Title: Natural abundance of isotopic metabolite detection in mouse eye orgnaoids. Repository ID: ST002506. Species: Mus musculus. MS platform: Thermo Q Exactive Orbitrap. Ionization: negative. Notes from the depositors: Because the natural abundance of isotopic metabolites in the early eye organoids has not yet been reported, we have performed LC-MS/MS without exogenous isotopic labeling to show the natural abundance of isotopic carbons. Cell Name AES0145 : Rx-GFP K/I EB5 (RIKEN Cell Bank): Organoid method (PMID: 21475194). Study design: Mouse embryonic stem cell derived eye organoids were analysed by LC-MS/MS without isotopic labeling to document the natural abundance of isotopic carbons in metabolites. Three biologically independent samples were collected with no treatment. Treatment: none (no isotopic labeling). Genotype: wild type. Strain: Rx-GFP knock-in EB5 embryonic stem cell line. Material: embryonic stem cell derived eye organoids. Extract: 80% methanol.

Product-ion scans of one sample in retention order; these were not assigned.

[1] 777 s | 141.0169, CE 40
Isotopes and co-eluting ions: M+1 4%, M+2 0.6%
Peak m/z, Rel. Int. [%]
59.0137, 100

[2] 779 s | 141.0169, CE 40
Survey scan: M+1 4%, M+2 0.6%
Peak m/z, Rel. Int. [%]
59.0137, 100
60.0171, 99

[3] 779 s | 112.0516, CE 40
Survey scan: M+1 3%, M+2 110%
Peak m/z, Rel. Int. [%]
68.0017, 2
112.0516, 100

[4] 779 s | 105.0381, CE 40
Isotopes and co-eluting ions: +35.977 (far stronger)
Peak m/z, Rel. Int. [%]
58.0288, 3
60.0125, 3
61.0204, 48
76.0397, 100
86.9344, 2
105.0382, 40

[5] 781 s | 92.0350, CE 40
Peak m/z, Rel. Int. [%]
68.4849, 1
79.3690, 1
92.0351, 100

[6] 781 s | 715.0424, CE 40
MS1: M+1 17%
Peak m/z, Rel. Int. [%]
59.0136, 24
141.0170, 100
223.0199, 2

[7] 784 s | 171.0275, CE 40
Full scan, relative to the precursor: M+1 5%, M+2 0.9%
Peak m/z, Rel. Int. [%]
89.0249, 100

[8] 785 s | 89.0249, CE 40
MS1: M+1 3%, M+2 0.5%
Peak m/z, Rel. Int. [%]
50.7294, 3
53.8691, 3
65.3537, 3
71.0762, 3
83.8023, 3
89.0249, 100

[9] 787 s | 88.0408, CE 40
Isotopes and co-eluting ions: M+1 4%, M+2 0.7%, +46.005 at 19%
Peak m/z, Rel. Int. [%]
62.4084, 1
63.0516, 1
67.4560, 1
88.0408, 100

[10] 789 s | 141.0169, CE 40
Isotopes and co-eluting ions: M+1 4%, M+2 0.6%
Peak m/z, Rel. Int. [%]
59.0137, 100

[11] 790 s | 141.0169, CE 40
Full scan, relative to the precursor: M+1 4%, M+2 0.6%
Peak m/z, Rel. Int. [%]
59.0137, 100
60.0171, 95

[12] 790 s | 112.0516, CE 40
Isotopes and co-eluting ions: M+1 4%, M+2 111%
Peak m/z, Rel. Int. [%]
68.0016, 4
112.0516, 100

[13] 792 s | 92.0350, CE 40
Peak m/z, Rel. Int. [%]
74.0242, 2
81.0217, 2
86.7411, 2
89.8008, 2
92.0351, 100

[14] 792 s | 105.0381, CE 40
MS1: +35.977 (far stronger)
Peak m/z, Rel. Int. [%]
53.9455, 2
58.0288, 5
61.0204, 52
76.0397, 100
81.9652, 3
93.0901, 3
105.0381, 44

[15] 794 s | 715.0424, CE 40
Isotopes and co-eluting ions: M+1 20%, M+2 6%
Peak m/z, Rel. Int. [%]
59.0136, 25
141.0170, 100
223.0201, 2

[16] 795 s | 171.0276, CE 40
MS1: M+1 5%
Peak m/z, Rel. Int. [%]
89.0249, 100

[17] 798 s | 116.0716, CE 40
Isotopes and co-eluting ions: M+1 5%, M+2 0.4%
Peak m/z, Rel. Int. [%]
53.5769, 1
59.9825, 1
62.4310, 1
82.1780, 1
82.6947, 1
116.0717, 100

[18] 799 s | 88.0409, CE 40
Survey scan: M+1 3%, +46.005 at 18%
Peak m/z, Rel. Int. [%]
50.5907, 1
51.4155, 1
53.5097, 1
60.4651, 1
65.7384, 2
88.0408, 100

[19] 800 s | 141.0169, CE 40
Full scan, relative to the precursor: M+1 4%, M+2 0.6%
Peak m/z, Rel. Int. [%]
59.0137, 100

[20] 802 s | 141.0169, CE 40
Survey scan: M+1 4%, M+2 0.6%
Peak m/z, Rel. Int. [%]
59.0137, 96
60.0170, 100

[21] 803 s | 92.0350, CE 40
Peak m/z, Rel. Int. [%]
66.0590, 2
70.8898, 2
74.0241, 2
92.0351, 100

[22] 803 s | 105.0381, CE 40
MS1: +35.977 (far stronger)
Peak m/z, Rel. Int. [%]
58.0288, 3
60.0128, 3
61.0204, 43
76.0397, 100
95.9877, 3
105.0381, 37

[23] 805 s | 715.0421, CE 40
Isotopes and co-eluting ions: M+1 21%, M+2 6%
Peak m/z, Rel. Int. [%]
59.0136, 25
141.0169, 100
223.0203, 2

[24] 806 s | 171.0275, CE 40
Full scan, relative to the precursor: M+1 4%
Peak m/z, Rel. Int. [%]
89.0249, 100

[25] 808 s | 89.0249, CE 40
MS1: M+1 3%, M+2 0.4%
Peak m/z, Rel. Int. [%]
57.2138, 2
60.1396, 2
71.1558, 2
87.0094, 3
89.0249, 100

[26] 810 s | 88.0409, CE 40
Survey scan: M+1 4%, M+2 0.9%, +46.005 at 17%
Peak m/z, Rel. Int. [%]
53.4599, 1
53.6637, 1
88.0409, 100

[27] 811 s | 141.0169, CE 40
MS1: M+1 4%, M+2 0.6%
Peak m/z, Rel. Int. [%]
59.0137, 100

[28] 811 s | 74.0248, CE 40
Peak m/z, Rel. Int. [%]
57.2319, 2
57.9932, 4
59.2714, 2
74.0248, 100

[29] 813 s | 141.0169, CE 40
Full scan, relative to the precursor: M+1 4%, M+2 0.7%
Peak m/z, Rel. Int. [%]
59.0137, 94
60.0171, 100

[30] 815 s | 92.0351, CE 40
Peak m/z, Rel. Int. [%]
61.0204, 3
63.8975, 2
67.9419, 2
74.0239, 2
74.9079, 2
79.0515, 2
83.8678, 2
92.0351, 100

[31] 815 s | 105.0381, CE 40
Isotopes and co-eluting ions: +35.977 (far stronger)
Peak m/z, Rel. Int. [%]
58.0287, 3
60.0125, 4
61.0204, 55
66.0305, 2
76.0397, 100
105.0382, 44

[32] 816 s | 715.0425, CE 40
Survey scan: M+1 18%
Peak m/z, Rel. Int. [%]
59.0136, 26
141.0170, 100
223.0198, 2

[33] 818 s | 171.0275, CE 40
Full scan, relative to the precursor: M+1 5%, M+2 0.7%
Peak m/z, Rel. Int. [%]
89.0249, 100

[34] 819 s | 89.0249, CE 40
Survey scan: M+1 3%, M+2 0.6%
Peak m/z, Rel. Int. [%]
51.5734, 2
51.7970, 2
53.4188, 2
77.8358, 2
89.0249, 100

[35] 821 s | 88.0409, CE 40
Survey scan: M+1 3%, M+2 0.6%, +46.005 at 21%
Peak m/z, Rel. Int. [%]
71.0144, 2
71.9902, 1
88.0408, 100

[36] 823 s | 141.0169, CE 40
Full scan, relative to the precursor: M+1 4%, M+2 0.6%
Peak m/z, Rel. Int. [%]
59.0136, 100

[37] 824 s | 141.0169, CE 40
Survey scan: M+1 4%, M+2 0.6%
Peak m/z, Rel. Int. [%]
59.0137, 100
60.0171, 90

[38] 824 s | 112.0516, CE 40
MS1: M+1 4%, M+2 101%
Peak m/z, Rel. Int. [%]
68.0016, 4
112.0516, 100

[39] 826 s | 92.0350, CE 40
Peak m/z, Rel. Int. [%]
61.0204, 2
74.0242, 3
75.0459, 2
90.0194, 2
92.0351, 100

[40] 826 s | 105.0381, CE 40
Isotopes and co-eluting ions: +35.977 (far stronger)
Peak m/z, Rel. Int. [%]
58.0288, 7
60.0124, 4
61.0204, 43
76.0397, 100
105.0381, 46

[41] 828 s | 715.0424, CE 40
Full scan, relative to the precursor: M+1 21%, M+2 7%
Peak m/z, Rel. Int. [%]
59.0137, 25
141.0170, 100
223.0201, 2

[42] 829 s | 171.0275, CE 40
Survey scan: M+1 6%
Peak m/z, Rel. Int. [%]
89.0249, 100

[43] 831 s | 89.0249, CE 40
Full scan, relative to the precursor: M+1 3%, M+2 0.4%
Peak m/z, Rel. Int. [%]
62.0589, 2
71.0140, 3
87.0093, 2
89.0249, 100

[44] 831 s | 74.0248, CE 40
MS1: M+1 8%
Peak m/z, Rel. Int. [%]
57.9932, 4
74.0248, 100

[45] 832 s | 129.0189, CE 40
Peak m/z, Rel. Int. [%]
59.0134, 15
67.9504, 15
69.0449, 17
86.0439, 20
89.0249, 97
98.0441, 100
99.0476, 48
111.0463, 21

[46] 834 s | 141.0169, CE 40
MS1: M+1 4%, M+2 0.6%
Peak m/z, Rel. Int. [%]
59.0137, 100

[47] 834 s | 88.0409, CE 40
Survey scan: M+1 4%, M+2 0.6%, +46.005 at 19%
Peak m/z, Rel. Int. [%]
69.6623, 1
78.3820, 2
84.6075, 2
88.0408, 100

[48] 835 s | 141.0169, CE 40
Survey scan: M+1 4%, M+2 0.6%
Peak m/z, Rel. Int. [%]
59.0137, 98
60.0170, 100

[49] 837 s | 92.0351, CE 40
Peak m/z, Rel. Int. [%]
53.0728, 2
61.0202, 3
70.8964, 2
74.0240, 3
92.0351, 100

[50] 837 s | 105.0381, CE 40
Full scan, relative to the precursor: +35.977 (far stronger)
Peak m/z, Rel. Int. [%]
58.0288, 6
61.0204, 45
67.0337, 3
76.0397, 100
105.0381, 35

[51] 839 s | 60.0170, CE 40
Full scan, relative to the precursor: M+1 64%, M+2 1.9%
Peak m/z, Rel. Int. [%]
60.0171, 100

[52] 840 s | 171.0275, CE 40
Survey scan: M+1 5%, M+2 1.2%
Peak m/z, Rel. Int. [%]
89.0249, 100

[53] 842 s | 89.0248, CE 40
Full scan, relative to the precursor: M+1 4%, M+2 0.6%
Peak m/z, Rel. Int. [%]
51.0151, 3
63.0061, 2
71.0138, 2
89.0249, 100

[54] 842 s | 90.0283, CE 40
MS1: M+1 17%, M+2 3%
Peak m/z, Rel. Int. [%]
54.7881, 1
55.3130, 2
57.4959, 2
66.2508, 2
72.0175, 3
90.0284, 100

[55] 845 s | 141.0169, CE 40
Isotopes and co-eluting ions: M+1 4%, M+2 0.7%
Peak m/z, Rel. Int. [%]
59.0137, 100

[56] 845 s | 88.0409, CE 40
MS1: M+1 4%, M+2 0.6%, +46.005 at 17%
Peak m/z, Rel. Int. [%]
68.2773, 1
69.0405, 1
70.5625, 1
77.2954, 1
88.0408, 100

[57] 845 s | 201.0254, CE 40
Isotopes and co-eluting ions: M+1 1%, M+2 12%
Peak m/z, Rel. Int. [%]
59.0137, 100
157.0357, 10
201.0257, 3

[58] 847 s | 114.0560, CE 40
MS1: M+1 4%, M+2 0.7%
Peak m/z, Rel. Int. [%]
68.0507, 1
114.0560, 100

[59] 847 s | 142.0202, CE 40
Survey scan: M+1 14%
Peak m/z, Rel. Int. [%]
59.0137, 100
60.0171, 93

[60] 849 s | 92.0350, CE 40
Peak m/z, Rel. Int. [%]
55.4481, 2
59.2082, 2
63.2244, 2
74.0240, 3
79.4500, 3
92.0351, 100
